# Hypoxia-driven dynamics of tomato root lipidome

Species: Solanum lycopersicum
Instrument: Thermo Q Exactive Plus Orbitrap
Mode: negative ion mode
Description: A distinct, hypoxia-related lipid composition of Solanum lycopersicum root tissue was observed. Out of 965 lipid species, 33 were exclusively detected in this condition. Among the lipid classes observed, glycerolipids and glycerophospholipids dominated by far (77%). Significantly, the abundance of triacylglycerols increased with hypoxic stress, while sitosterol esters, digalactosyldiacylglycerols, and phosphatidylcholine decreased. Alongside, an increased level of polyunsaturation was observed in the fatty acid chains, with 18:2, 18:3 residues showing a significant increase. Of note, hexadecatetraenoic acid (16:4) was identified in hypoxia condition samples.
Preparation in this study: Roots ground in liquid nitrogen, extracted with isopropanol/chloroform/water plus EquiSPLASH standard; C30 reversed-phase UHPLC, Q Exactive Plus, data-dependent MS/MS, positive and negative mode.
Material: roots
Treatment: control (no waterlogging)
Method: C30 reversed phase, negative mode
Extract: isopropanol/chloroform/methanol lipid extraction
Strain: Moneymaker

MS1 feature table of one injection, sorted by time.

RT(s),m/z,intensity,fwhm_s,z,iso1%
287,116.924,8.4e4,6,-,-
287,335.912,6.0e4,45,-,-
290,115.960,1.3e5,14,-,-
290,115.880,1.2e5,8,-,-
290,144.867,7.7e4,8,-,-
290,116.887,6.0e4,22,-,-
290,112.946,5.8e4,8,-,-
290,244.849,1.4e5,107,-,-
290,158.968,6.3e4,52,-,-
294,568.362,3.5e5,15,1,31
294,197.856,1.1e5,91,-,-
294,299.777,5.7e4,72,-,-
297,694.430,5.0e4,35,1,58
300,116.923,8.2e4,76,-,-
300,116.969,5.8e4,11,-,-
301,409.263,1.1e5,13,1,26
304,415.882,5.7e4,55,-,-
308,480.310,3.4e5,14,1,25
310,285.244,1.1e5,30,1,22
311,195.033,4.8e4,37,-,-
314,134.921,2.3e5,274,-,-
314,101.940,2.0e5,91,-,-
314,606.378,5.9e4,22,-,-
314,132.927,5.0e4,58,-,-
315,428.187,7.3e4,25,-,-
315,150.980,5.0e4,100,-,-
318,453.290,7.8e4,12,-,-
320,127.039,9.9e4,139,-,-
321,112.989,1.1e5,35,-,-
321,380.161,1.1e5,9,-,-
321,307.905,6.4e4,16,-,-
323,115.915,1.5e5,65,-,-
323,144.916,8.4e4,11,-,-
323,779.408,7.7e4,9,1,48
323,506.325,7.3e4,9,-,-
323,408.161,5.6e4,14,-,-
323,610.951,5.0e4,40,1,42
324,112.981,9.6e4,14,-,-
328,114.989,9.8e4,38,-,-
329,115.879,1.5e5,24,-,-
